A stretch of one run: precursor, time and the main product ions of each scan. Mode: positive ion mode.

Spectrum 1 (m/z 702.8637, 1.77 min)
mass_to_charge:430.9131 | int:0.057
mass_to_charge:362.9264 | int:0.189
mass_to_charge:294.9391 | int:0.058
mass_to_charge:242.9259 | int:0.044
mass_to_charge:226.9514 | int:1.000
mass_to_charge:158.9641 | int:0.148
mass_to_charge:90.9772 | int:0.073

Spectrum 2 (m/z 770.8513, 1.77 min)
mass_to_charge:745.8718 | int:0.023
mass_to_charge:430.9149 | int:0.083
mass_to_charge:362.9262 | int:0.243
mass_to_charge:337.2155 | int:0.023
mass_to_charge:294.9395 | int:0.054
mass_to_charge:242.9260 | int:0.060
mass_to_charge:226.9514 | int:1.000
mass_to_charge:158.9642 | int:0.143
mass_to_charge:90.9771 | int:0.082

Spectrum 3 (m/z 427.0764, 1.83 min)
mass_to_charge:427.0754 | int:0.192
mass_to_charge:399.0794 | int:0.042
mass_to_charge:381.0719 | int:0.057
mass_to_charge:351.0584 | int:0.063
mass_to_charge:337.1946 | int:0.027
mass_to_charge:333.0496 | int:0.051
mass_to_charge:321.0492 | int:0.437
mass_to_charge:302.0531 | int:0.025
mass_to_charge:297.0497 | int:0.029
mass_to_charge:291.0387 | int:0.187
mass_to_charge:283.0339 | int:0.029
mass_to_charge:279.0387 | int:0.600
mass_to_charge:273.0284 | int:0.101
mass_to_charge:265.0233 | int:0.150
mass_to_charge:261.0280 | int:1.000
mass_to_charge:247.0124 | int:0.021
mass_to_charge:243.0176 | int:0.176
mass_to_charge:237.0279 | int:0.078
mass_to_charge:231.0173 | int:0.056
mass_to_charge:219.0176 | int:0.147
mass_to_charge:213.0069 | int:0.027
mass_to_charge:201.0067 | int:0.135
mass_to_charge:189.0066 | int:0.103
mass_to_charge:182.9965 | int:0.034
mass_to_charge:177.0071 | int:0.058
mass_to_charge:170.9964 | int:0.098
mass_to_charge:162.9912 | int:0.021
mass_to_charge:158.9968 | int:0.053
mass_to_charge:144.9807 | int:0.025
mass_to_charge:98.9765 | int:0.029

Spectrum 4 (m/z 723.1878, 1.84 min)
mass_to_charge:607.2201 | int:0.034
mass_to_charge:498.0356 | int:0.030
mass_to_charge:453.0957 | int:0.051
mass_to_charge:441.0913 | int:1.000
mass_to_charge:399.0808 | int:0.568
mass_to_charge:381.0706 | int:0.469
mass_to_charge:363.0574 | int:0.040
mass_to_charge:351.0605 | int:0.143
mass_to_charge:333.0490 | int:0.075
mass_to_charge:321.0495 | int:0.471
mass_to_charge:291.0378 | int:0.146
mass_to_charge:290.0641 | int:0.027
mass_to_charge:285.0331 | int:0.025
mass_to_charge:279.0392 | int:0.256
mass_to_charge:273.0280 | int:0.047
mass_to_charge:261.0280 | int:0.559
mass_to_charge:243.0178 | int:0.049
mass_to_charge:240.0236 | int:0.053
mass_to_charge:125.0250 | int:0.030

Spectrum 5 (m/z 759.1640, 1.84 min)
mass_to_charge:745.7219 | int:0.074
mass_to_charge:501.1140 | int:0.069
mass_to_charge:496.6593 | int:0.065
mass_to_charge:462.3351 | int:0.069
mass_to_charge:441.0911 | int:0.797
mass_to_charge:435.0568 | int:0.179
mass_to_charge:427.5200 | int:0.079
mass_to_charge:417.0474 | int:1.000
mass_to_charge:399.0829 | int:0.237
mass_to_charge:381.0706 | int:0.258
mass_to_charge:351.0601 | int:0.137
mass_to_charge:346.8779 | int:0.064
mass_to_charge:337.2618 | int:0.085
mass_to_charge:337.2249 | int:0.126
mass_to_charge:333.0472 | int:0.074
mass_to_charge:321.0492 | int:0.400
mass_to_charge:291.0392 | int:0.139
mass_to_charge:279.0385 | int:0.147
mass_to_charge:273.0036 | int:0.068
mass_to_charge:261.0278 | int:0.458
mass_to_charge:258.2428 | int:0.060
mass_to_charge:214.0882 | int:0.059
mass_to_charge:189.0052 | int:0.071
mass_to_charge:124.8711 | int:0.058

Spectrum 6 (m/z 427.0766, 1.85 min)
mass_to_charge:427.0764 | int:0.227
mass_to_charge:399.0808 | int:0.044
mass_to_charge:381.0714 | int:0.027
mass_to_charge:351.0593 | int:0.054
mass_to_charge:333.0489 | int:0.043
mass_to_charge:321.0823 | int:0.021
mass_to_charge:321.0494 | int:0.378
mass_to_charge:309.0491 | int:0.034
mass_to_charge:302.0524 | int:0.020
mass_to_charge:291.0383 | int:0.168
mass_to_charge:283.0353 | int:0.023
mass_to_charge:279.0698 | int:0.022
mass_to_charge:279.0388 | int:0.512
mass_to_charge:273.0286 | int:0.085
mass_to_charge:265.0232 | int:0.141
mass_to_charge:261.0280 | int:1.000
mass_to_charge:247.0120 | int:0.030
mass_to_charge:243.0179 | int:0.173
mass_to_charge:237.0282 | int:0.051
mass_to_charge:231.0168 | int:0.042
mass_to_charge:219.0174 | int:0.095
mass_to_charge:213.0081 | int:0.021
mass_to_charge:201.0070 | int:0.116
mass_to_charge:189.0072 | int:0.101
mass_to_charge:182.9960 | int:0.031
mass_to_charge:177.0070 | int:0.024
mass_to_charge:170.9963 | int:0.075
mass_to_charge:162.9914 | int:0.021
mass_to_charge:158.9962 | int:0.046
mass_to_charge:98.9766 | int:0.031

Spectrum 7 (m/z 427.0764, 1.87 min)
mass_to_charge:427.0760 | int:0.180
mass_to_charge:351.0595 | int:0.039
mass_to_charge:345.3335 | int:0.035
mass_to_charge:333.0488 | int:0.039
mass_to_charge:321.0501 | int:0.385
mass_to_charge:309.0500 | int:0.060
mass_to_charge:291.0398 | int:0.211
mass_to_charge:283.0342 | int:0.030
mass_to_charge:279.0386 | int:0.579
mass_to_charge:273.0289 | int:0.095
mass_to_charge:265.0235 | int:0.158
mass_to_charge:261.0561 | int:0.059
mass_to_charge:261.0282 | int:1.000
mass_to_charge:243.0173 | int:0.220
mass_to_charge:237.0274 | int:0.071
mass_to_charge:231.0177 | int:0.070
mass_to_charge:219.0182 | int:0.135
mass_to_charge:201.0066 | int:0.155
mass_to_charge:189.0066 | int:0.146
mass_to_charge:182.9963 | int:0.025
mass_to_charge:177.0076 | int:0.036
mass_to_charge:170.9969 | int:0.066
mass_to_charge:158.9962 | int:0.051
mass_to_charge:144.9822 | int:0.034
mass_to_charge:110.9765 | int:0.025
mass_to_charge:98.9768 | int:0.033
mass_to_charge:91.1028 | int:0.028
mass_to_charge:87.0590 | int:0.025

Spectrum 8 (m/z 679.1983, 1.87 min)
mass_to_charge:605.2610 | int:0.069
mass_to_charge:480.6963 | int:0.087
mass_to_charge:451.9996 | int:0.068
mass_to_charge:397.1024 | int:0.410
mass_to_charge:355.0916 | int:0.622
mass_to_charge:337.2188 | int:0.074
mass_to_charge:337.1659 | int:0.140
mass_to_charge:337.0811 | int:1.000
mass_to_charge:321.1123 | int:0.077
mass_to_charge:308.0164 | int:0.078
mass_to_charge:249.0417 | int:0.070
mass_to_charge:168.9442 | int:0.070
mass_to_charge:152.8799 | int:0.081

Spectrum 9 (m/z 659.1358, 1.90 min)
mass_to_charge:659.1375 | int:0.057
mass_to_charge:592.4162 | int:0.028
mass_to_charge:449.0609 | int:0.366
mass_to_charge:409.0641 | int:0.285
mass_to_charge:390.0728 | int:0.036
mass_to_charge:385.0660 | int:0.059
mass_to_charge:379.0532 | int:0.030
mass_to_charge:367.0546 | int:1.000
mass_to_charge:349.1109 | int:0.081
mass_to_charge:349.0444 | int:0.433
mass_to_charge:337.0414 | int:0.045
mass_to_charge:319.0341 | int:0.131
mass_to_charge:301.0231 | int:0.060
mass_to_charge:259.0140 | int:0.029
mass_to_charge:237.0282 | int:0.099
mass_to_charge:219.0178 | int:0.100

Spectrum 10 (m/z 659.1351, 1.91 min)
mass_to_charge:659.1383 | int:0.091
mass_to_charge:651.4954 | int:0.053
mass_to_charge:449.0592 | int:0.238
mass_to_charge:409.0644 | int:0.187
mass_to_charge:385.0645 | int:0.077
mass_to_charge:367.0549 | int:1.000
mass_to_charge:349.1090 | int:0.099
mass_to_charge:349.0439 | int:0.521
mass_to_charge:337.0439 | int:0.086
mass_to_charge:319.0325 | int:0.133
mass_to_charge:301.0219 | int:0.070
mass_to_charge:300.9567 | int:0.053
mass_to_charge:237.0273 | int:0.098
mass_to_charge:219.0180 | int:0.082
mass_to_charge:195.0935 | int:0.057
mass_to_charge:164.8694 | int:0.054

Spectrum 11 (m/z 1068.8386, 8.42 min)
mass_to_charge:1068.8390 | int:0.208
mass_to_charge:496.3583 | int:1.000
mass_to_charge:437.2848 | int:0.113
mass_to_charge:419.2719 | int:0.025
mass_to_charge:86.0969 | int:0.085

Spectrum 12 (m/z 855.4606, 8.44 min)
mass_to_charge:855.4599 | int:1.000
mass_to_charge:850.5909 | int:0.026
mass_to_charge:784.1609 | int:0.026
mass_to_charge:747.1237 | int:0.036
mass_to_charge:618.2609 | int:0.059
mass_to_charge:617.2350 | int:0.113
mass_to_charge:599.2197 | int:0.764
mass_to_charge:595.2468 | int:0.155
mass_to_charge:577.2355 | int:0.816
mass_to_charge:500.3173 | int:0.030
mass_to_charge:373.2029 | int:0.040
mass_to_charge:359.0327 | int:0.037
mass_to_charge:341.0218 | int:0.052
mass_to_charge:335.2568 | int:0.110
mass_to_charge:335.1890 | int:0.042
mass_to_charge:317.1776 | int:0.126
mass_to_charge:313.2730 | int:0.146
mass_to_charge:305.9946 | int:0.043
mass_to_charge:300.9895 | int:0.219
mass_to_charge:282.9793 | int:0.294
mass_to_charge:264.9699 | int:0.065
mass_to_charge:262.2515 | int:0.031
mass_to_charge:246.9598 | int:0.029
mass_to_charge:201.0067 | int:0.039
mass_to_charge:184.0730 | int:0.045
mass_to_charge:182.9965 | int:0.026
mass_to_charge:166.0740 | int:0.020
mass_to_charge:86.0971 | int:0.023
mass_to_charge:81.0707 | int:0.022
mass_to_charge:62.9080 | int:0.020

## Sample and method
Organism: Neolitsea sericea
Acquired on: Orbitrap Fusion
Run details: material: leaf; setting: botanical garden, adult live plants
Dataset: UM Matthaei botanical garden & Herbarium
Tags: Plant peptides
Repository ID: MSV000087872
